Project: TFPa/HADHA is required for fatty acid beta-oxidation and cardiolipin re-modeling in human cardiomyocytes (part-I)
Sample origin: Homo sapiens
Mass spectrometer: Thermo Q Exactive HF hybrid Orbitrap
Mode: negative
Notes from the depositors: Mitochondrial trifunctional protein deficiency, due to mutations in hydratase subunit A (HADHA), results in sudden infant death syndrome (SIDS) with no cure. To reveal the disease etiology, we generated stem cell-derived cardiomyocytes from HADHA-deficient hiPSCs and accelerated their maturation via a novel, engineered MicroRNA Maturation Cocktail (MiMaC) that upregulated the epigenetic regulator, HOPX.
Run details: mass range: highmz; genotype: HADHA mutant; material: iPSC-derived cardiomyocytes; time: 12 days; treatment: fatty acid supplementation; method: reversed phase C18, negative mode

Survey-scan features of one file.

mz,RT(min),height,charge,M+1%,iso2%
1548.9640,9.07,3.6e4,-,-,-
1658.9905,9.07,3.1e4,-,-,-
1565.8958,9.07,3.0e4,-,-,-
1637.9706,9.07,2.9e4,-,-,-
1672.9452,9.07,2.6e4,1,107,-
1607.9657,9.08,5.9e4,1,103,-
1506.9504,9.08,3.4e4,-,-,-
1471.9609,9.08,1.5e5,-,-,-
1518.9709,9.08,1.1e5,1,53,-
1510.9336,9.08,9.0e4,-,-,-
1593.9156,9.08,6.2e4,-,-,-
1439.0128,9.08,5.9e4,-,-,-
1635.9786,9.08,5.5e4,-,-,-
1412.9991,9.08,4.0e4,-,-,-
1620.9415,9.08,3.7e4,-,-,-
1550.9186,9.08,3.5e4,-,-,-
1430.2108,9.08,3.2e4,-,-,-
1638.9515,9.08,2.7e4,-,-,-
1578.9366,9.08,2.6e4,-,-,-
1694.9674,9.08,2.2e4,1,97,-
1490.9679,9.08,2.2e4,-,-,-
1512.9681,9.09,9.5e4,-,-,-
1682.9752,9.09,3.3e4,-,-,-
1529.9320,9.09,4.1e4,-,-,-
1576.9153,9.09,2.3e4,-,-,-
1599.9665,9.09,6.3e4,-,-,-
1465.9419,9.09,3.3e4,1,141,-
1702.9616,9.09,2.7e4,-,-,-
1537.9588,9.10,1.0e5,-,-,-
1613.9920,9.10,9.8e4,-,-,-
1617.9586,9.10,8.4e4,-,-,-
1428.2066,9.10,7.0e4,1,90,-
1427.7869,9.10,5.7e4,-,-,-
1591.9253,9.10,4.8e4,-,-,-
1636.9758,9.10,3.8e4,-,-,-
1681.9650,9.10,3.4e4,-,-,-
1612.9597,9.10,3.2e4,-,-,-
1610.9553,9.10,3.0e4,-,-,-
1674.9290,9.10,2.9e4,1,116,-
1280.0006,9.10,2.7e4,-,-,-
